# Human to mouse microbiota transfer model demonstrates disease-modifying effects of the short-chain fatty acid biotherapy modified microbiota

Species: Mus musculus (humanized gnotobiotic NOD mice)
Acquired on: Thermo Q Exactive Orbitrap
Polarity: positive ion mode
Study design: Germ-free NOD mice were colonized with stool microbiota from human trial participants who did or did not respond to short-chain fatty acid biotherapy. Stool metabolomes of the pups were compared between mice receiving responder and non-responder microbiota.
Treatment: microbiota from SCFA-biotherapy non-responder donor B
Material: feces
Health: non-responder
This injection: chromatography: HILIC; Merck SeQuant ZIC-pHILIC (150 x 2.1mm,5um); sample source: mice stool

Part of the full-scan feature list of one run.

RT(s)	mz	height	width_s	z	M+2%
855	345.165	1.5e6	18	-	-
855	112.087	1.3e6	65	-	-
855	215.053	1.2e6	25	-	-
856	333.166	1.9e6	30	-	-
856	448.192	1.8e6	14	-	-
857	386.192	2.3e6	17	-	-
857	232.082	1.8e6	95	-	-
857	154.098	1.6e6	18	-	-
858	379.183	4.4e6	16	-	-
858	292.159	4.3e6	15	-	-
858	278.151	3.1e6	18	-	-
858	150.076	1.5e6	29	-	-
858	317.096	1.4e6	18	-	-
858	296.197	1.1e6	37	-	-
859	311.161	3.2e6	16	-	-
859	384.151	1.4e6	15	-	-
860	174.088	2.9e6	17	-	-
860	296.117	1.5e6	16	-	-
860	403.135	1.1e6	15	-	-
860	220.082	3.2e6	46	-	-
860	389.168	2.4e6	33	-	-
860	330.104	1.8e6	19	-	-
860	359.157	1.7e6	32	-	-
861	228.051	4.3e6	23	-	-
861	253.111	4.0e6	52	-	-
861	273.108	3.6e6	21	-	-
861	332.161	1.4e6	15	-	-
862	208.072	3.7e6	29	-	-
862	302.170	3.3e6	23	-	-
862	190.119	2.3e6	15	-	-
862	285.157	1.6e6	16	-	-
862	430.185	1.4e6	19	-	-
862	270.154	1.4e6	18	-	-
862	255.098	1.3e6	51	-	-
863	384.214	3.8e6	26	1	-
863	352.187	2.2e6	17	-	-
863	401.167	1.2e6	19	-	-
863	321.130	1.2e6	28	-	-
863	377.192	1.2e6	18	-	-
864	466.231	2.2e6	11	-	-
864	367.171	1.9e6	30	-	-
864	277.090	1.4e6	20	-	-
865	398.204	2.1e6	14	-	-
865	121.069	1.4e6	20	-	-
865	325.176	1.3e6	24	-	-
866	159.077	4.6e6	16	-	-
866	181.050	1.2e6	16	-	-
867	226.072	4.9e6	15	-	-
867	212.054	4.8e6	33	-	-
867	279.156	2.2e6	18	-	-
867	218.066	1.3e6	15	-	-
868	256.093	4.8e6	18	-	-
868	172.061	3.5e6	22	-	-
869	125.076	3.9e6	19	-	-
869	309.129	3.2e6	14	-	-
869	324.156	1.6e6	16	-	-
869	399.176	1.5e6	26	-	-
869	251.124	1.1e6	29	-	-
870	268.104	3.9e6	44	-	-
870	236.186	3.4e6	26	-	-
870	249.145	2.4e6	14	-	-
870	220.119	2.4e6	33	-	-
870	329.171	3.7e6	23	1	-
870	313.115	2.0e6	17	-	-
870	440.218	1.3e6	18	-	-
870	287.124	1.2e6	20	-	-
870	161.092	1.2e6	18	-	-
871	457.253	4.6e6	13	-	-
871	296.100	2.3e6	21	-	-
871	432.173	1.4e6	29	-	-
871	490.217	1.2e6	52	-	-
872	446.152	3.1e6	21	-	-
872	421.146	2.0e6	15	-	-
872	560.712	1.7e6	24	-	-
873	222.134	1.6e6	14	-	-
873	202.072	1.6e6	43	-	-
873	323.145	1.1e6	23	-	-
874	165.088	2.5e6	16	-	-
874	231.135	2.0e6	15	-	-
874	355.186	1.5e6	15	-	-
875	110.071	3.8e6	17	-	-
875	253.119	3.7e6	13	-	-
875	303.139	3.5e6	17	-	-
875	364.188	1.8e6	24	-	-
875	178.108	1.8e6	15	-	-
875	304.139	1.8e6	14	-	-
875	228.098	1.5e6	11	-	-
875	473.177	1.2e6	15	-	-
876	427.183	3.6e6	25	-	-
876	343.198	2.6e6	14	-	-
876	292.139	2.5e6	16	-	-
876	218.114	1.9e6	28	-	-
876	254.124	1.2e6	21	-	-
876	262.092	1.1e6	18	-	-
877	230.114	5.8e6	15	-	-
877	203.103	2.8e6	15	-	-
877	132.087	1.1e6	5	-	-
878	250.093	1.9e6	28	-	-
878	133.074	1.5e6	14	-	-
879	272.112	2.4e6	29	-	-
879	431.167	1.7e6	22	-	-
879	385.173	1.3e6	15	-	-
879	230.103	1.1e6	16	-	-
880	166.087	1.4e6	29	-	-
880	266.095	1.8e6	20	-	-
880	385.124	1.8e6	13	-	-
880	344.198	1.5e6	36	-	-
880	293.171	1.4e6	21	-	-
881	129.066	4.9e6	13	-	-
881	298.177	2.6e6	48	-	-
881	412.182	1.2e6	16	-	-
881	266.162	1.2e6	9	-	-
882	398.193	2.1e6	15	-	-
882	216.098	1.7e6	31	-	-
883	180.087	3.5e6	69	-	-
883	241.130	1.9e6	18	-	-
883	434.166	1.4e6	57	-	-
883	452.177	1.2e6	16	-	-
883	300.119	1.1e6	44	-	-
884	278.124	5.1e6	22	-	-
884	257.113	2.4e6	14	-	-
884	333.142	1.3e6	38	-	-
885	373.161	3.0e6	14	-	-
885	396.188	1.1e6	15	-	-
886	194.103	1.2e6	20	-	-
887	315.155	2.7e6	44	-	-
888	94.062	4.4e6	15	-	-
888	352.182	1.4e6	26	-	-
889	410.166	4.5e6	38	1	-
889	282.157	1.7e6	12	-	-
889	529.263	1.6e6	14	-	-
890	259.140	3.9e6	16	-	-
890	331.126	2.0e6	21	-	-
890	292.086	1.2e6	16	-	-
890	262.104	1.2e6	14	-	-
890	267.099	3.7e6	17	-	-
890	148.045	1.4e6	23	-	-
891	247.093	2.5e6	17	-	-
891	272.088	2.2e6	26	-	-
891	254.150	1.3e6	16	-	-
891	380.182	1.2e6	6	-	-
891	314.136	1.2e6	22	-	-
892	102.055	5.3e6	41	-	-
892	288.076	2.4e6	47	-	-
892	307.122	2.0e6	19	-	-
893	154.075	3.8e6	18	-	-
893	337.161	3.5e6	21	-	-
893	367.223	2.9e6	14	-	-
893	287.136	2.3e6	20	-	-
893	349.213	1.4e6	15	-	-
893	380.155	1.3e6	26	-	-
893	132.102	1.3e6	13	-	-
894	282.108	2.5e6	20	-	-
894	289.188	2.0e6	17	-	-
894	398.165	1.5e6	16	-	-
894	228.143	1.1e6	22	-	-
895	230.096	3.5e6	16	-	-
895	256.118	3.5e6	24	-	-
895	226.083	2.9e6	23	-	-
895	148.040	2.1e6	14	-	-
895	170.043	2.0e6	18	-	-
895	148.048	2.0e6	16	-	-
895	361.173	1.9e6	49	-	-
895	400.209	1.9e6	22	-	-
895	414.140	1.4e6	25	-	-
895	586.284	1.1e6	10	-	-
896	204.124	1.3e6	24	-	-
896	112.051	1.3e6	16	-	-
897	227.140	5.8e6	22	-	-
897	365.205	3.3e6	22	1	-
897	316.187	2.7e6	15	-	-
897	373.173	2.1e6	24	-	-
897	271.105	2.0e6	18	-	-
897	324.156	1.9e6	17	-	-
897	313.139	1.4e6	37	-	-
897	246.061	1.3e6	15	-	-
898	453.209	3.0e6	58	-	-
898	308.065	2.8e6	14	-	-
898	432.246	2.3e6	38	-	-
898	358.209	1.6e6	18	-	-
898	435.199	1.5e6	35	-	-
898	302.146	1.5e6	5	-	-
898	283.129	1.3e6	25	-	-
899	434.213	2.5e6	18	-	-
899	160.108	2.4e6	13	-	-
899	148.074	2.2e6	10	-	-
899	201.088	2.0e6	14	-	-
899	403.135	1.2e6	21	-	-
899	419.251	1.2e6	13	-	-
899	419.204	1.1e6	37	-	-
900	219.098	3.8e6	36	-	-
900	447.173	2.8e6	26	1	-
900	225.116	1.8e6	21	-	-
900	403.182	1.8e6	15	-	-
900	228.051	1.5e6	18	-	-
900	244.166	1.5e6	21	-	-
900	172.108	1.3e6	22	-	-
900	488.199	1.1e6	43	-	-
900	149.081	1.1e6	11	-	-
901	158.045	2.0e6	14	-	-
901	132.066	1.6e6	15	-	-
901	147.055	1.5e6	11	-	-
901	147.065	1.4e6	14	-	-
901	287.088	1.2e6	16	-	-
901	404.155	5.0e6	17	1	-
901	198.038	1.3e6	16	-	-
901	264.048	1.2e6	14	-	-
901	171.077	1.1e6	24	-	-
902	206.045	3.9e6	17	1	-
902	393.187	3.0e6	15	-	-
902	169.059	2.9e6	15	-	-
902	236.125	2.6e6	15	-	-
902	466.231	2.0e6	16	-	-
902	259.093	1.9e6	24	-	-
902	293.135	1.6e6	27	-	-
902	369.213	1.4e6	15	-	-
902	242.066	1.2e6	18	-	-
903	136.064	4.0e6	15	-	-
903	188.056	3.6e6	15	-	-
903	288.120	2.0e6	24	-	-
903	173.093	1.2e6	13	-	-
904	332.182	1.6e6	21	-	-
905	240.135	5.2e6	21	-	-
905	333.178	1.5e6	9	-	-
906	458.266	4.5e6	46	-	-
906	285.144	1.8e6	16	-	-
906	533.293	1.4e6	20	-	-
906	219.027	1.3e6	17	-	-
906	225.059	1.1e6	18	-	-
908	406.132	1.9e6	19	-	-
908	272.172	1.5e6	31	-	-
908	147.086	1.5e6	5	-	-
908	359.181	1.2e6	22	-	-
908	319.163	1.1e6	16	-	-
909	172.061	3.9e6	16	-	-
909	312.083	3.1e6	15	-	-
909	264.108	2.7e6	17	-	-
910	231.109	3.8e6	16	-	-
910	334.161	2.5e6	23	-	-
910	256.622	2.0e6	12	-	-
910	398.202	1.9e6	19	-	-
910	459.268	1.5e6	19	-	-
910	303.178	1.3e6	16	-	-
910	315.167	1.2e6	5	-	-
911	384.151	3.0e6	34	-	-
911	425.240	1.2e6	18	-	-
912	481.215	3.6e6	17	-	-
912	102.063	1.5e6	4	-	-
912	192.087	1.3e6	21	-	-
913	335.064	2.9e6	18	-	-
913	371.229	2.1e6	12	-	-
913	116.034	1.5e6	15	-	-
913	362.192	1.4e6	14	-	-
913	249.108	1.4e6	18	-	-
914	245.114	2.5e6	15	-	-
914	260.124	2.2e6	26	-	-
914	311.161	2.0e6	25	-	-
914	382.197	1.4e6	22	-	-
914	254.150	1.3e6	33	-	-
915	118.077	4.1e6	5	-	-
915	376.184	3.9e6	15	-	-
916	139.056	1.5e6	17	-	-
916	88.039	1.2e6	12	-	-
917	134.081	2.9e6	17	-	-
917	381.187	2.0e6	24	-	-
917	174.088	2.0e6	26	-	-
918	331.126	2.8e6	21	-	-
918	323.132	2.5e6	16	-	-
918	501.230	2.2e6	15	-	-
918	495.288	2.2e6	57	-	-
918	344.255	1.5e6	16	-	-
918	339.107	1.4e6	12	-	-
918	460.203	1.1e6	17	-	-
918	247.166	1.1e6	36	-	-
919	118.067	1.1e6	5	-	-
920	336.049	2.3e6	13	-	-
920	266.162	1.7e6	16	-	-
920	401.192	1.4e6	20	-	-
921	118.102	5.7e6	15	-	-
921	118.093	5.4e6	13	-	-
921	118.119	2.3e6	8	-	-
922	289.151	3.6e6	15	-	-
922	275.136	3.4e6	22	-	-
922	570.423	1.3e6	15	-	-
922	223.093	1.3e6	17	-	-
922	119.084	3.9e6	11	-	-
922	232.046	2.5e6	13	-	-
922	325.043	1.4e6	15	-	-
923	386.204	1.4e6	21	-	-
923	309.166	1.3e6	21	-	-
923	133.061	1.2e6	13	-	-
924	130.159	3.1e6	37	-	-
924	86.060	3.1e6	12	-	-
924	374.144	1.8e6	15	-	-
925	266.087	3.4e6	17	-	-
925	230.103	1.5e6	15	-	-
925	408.213	1.2e6	9	-	-
926	118.098	4.5e6	5	-	-
926	203.114	4.2e6	15	-	-
926	373.159	2.9e6	24	-	-
926	310.177	2.7e6	25	-	-
926	266.077	2.2e6	7	-	-
926	266.179	2.0e6	10	-	-
926	319.126	1.9e6	17	-	-
927	123.041	3.7e6	214	-	-
927	331.150	3.4e6	21	-	-
927	233.125	1.5e6	15	-	-
927	139.069	1.4e6	14	-	-
927	122.081	1.2e6	23	-	-
927	460.157	1.1e6	26	-	-
928	212.122	3.7e6	16	2	-
928	266.093	3.1e6	19	-	-
928	118.069	1.6e6	7	-	-
928	198.053	1.1e6	11	-	-
928	353.167	1.1e6	12	-	-
929	262.104	3.5e6	17	-	-
929	469.203	1.9e6	33	-	-
929	254.070	1.8e6	17	-	-
929	263.124	1.4e6	15	-	-
930	126.022	5.1e6	17	-	-
930	148.097	4.3e6	16	-	-
930	345.165	4.1e6	17	1	-
930	447.209	2.3e6	19	-	-
930	163.061	1.9e6	19	-	-
930	346.135	1.8e6	17	-	-
930	165.095	1.2e6	8	-	-
930	329.193	1.2e6	19	-	-
931	352.161	2.9e6	35	-	-
931	118.079	2.4e6	5	-	-
931	260.054	1.8e6	16	-	-
931	362.144	1.7e6	15	-	-
931	304.104	1.2e6	21	-	-
932	110.060	2.9e6	21	-	-
932	415.146	1.5e6	20	-	-
932	162.088	1.3e6	12	-	-
932	383.179	1.1e6	13	-	-
932	458.227	1.2e6	13	-	-
932	145.050	1.2e6	21	-	-
933	219.027	3.5e6	15	-	-
933	185.077	2.8e6	30	-	-
933	291.119	2.1e6	17	-	-
933	234.098	2.0e6	18	-	-
933	295.165	1.3e6	25	-	-
933	248.059	1.1e6	22	-	-
934	129.055	4.3e6	25	-	-
934	302.135	2.2e6	15	-	-
934	276.166	1.9e6	20	-	-
934	274.092	1.3e6	23	-	-
935	332.157	5.3e6	17	-	-
935	280.140	4.2e6	20	-	-
935	285.144	2.2e6	14	-	-
936	319.149	4.1e6	17	-	-
936	291.155	2.9e6	32	-	-
936	220.082	2.5e6	20	-	-
936	111.044	1.8e6	24	-	-
936	283.141	1.6e6	13	-	-
936	191.067	1.6e6	13	-	-
936	247.145	1.3e6	5	-	-
936	248.161	1.2e6	15	-	-
937	403.135	2.3e6	18	-	-
937	272.160	1.5e6	15	-	-
937	304.151	1.5e6	13	-	-
937	318.167	1.4e6	17	-	-
937	449.188	1.3e6	35	-	-
937	359.143	1.3e6	20	-	-
937	233.114	1.1e6	17	-	-
938	333.178	3.0e6	29	-	-
938	418.231	2.1e6	15	-	-
938	205.119	1.7e6	15	-	-
938	421.193	1.2e6	15	-	-
938	186.075	1.2e6	18	-	-
939	436.185	3.4e6	28	-	-
939	288.120	1.8e6	15	-	-
939	406.219	1.3e6	20	-	-
939	146.062	1.3e6	5	-	-
939	446.195	1.2e6	16	-	-
939	401.192	1.2e6	26	-	-
939	302.099	1.1e6	19	-	-
940	287.136	2.9e6	23	-	-
940	382.173	2.4e6	24	-	-
940	281.123	1.8e6	14	-	-
940	241.119	1.2e6	17	-	-
941	238.093	5.1e6	21	-	-
941	297.097	3.0e6	16	-	-
941	452.215	2.2e6	15	-	-
941	310.150	2.0e6	26	-	-
941	265.120	1.5e6	20	-	-
941	528.231	1.2e6	14	-	-
942	269.186	2.7e6	61	-	-
942	195.029	2.6e6	15	-	-
942	327.155	2.2e6	19	1	-
942	316.187	1.9e6	16	-	-
942	206.103	1.6e6	24	-	-
942	150.077	1.6e6	15	-	-
942	343.187	1.5e6	14	-	-
942	375.199	1.1e6	8	-	-
942	231.098	3.0e6	13	-	-
942	246.109	1.9e6	15	-	-
942	492.193	1.2e6	50	-	-
943	264.619	5.3e6	16	-	-
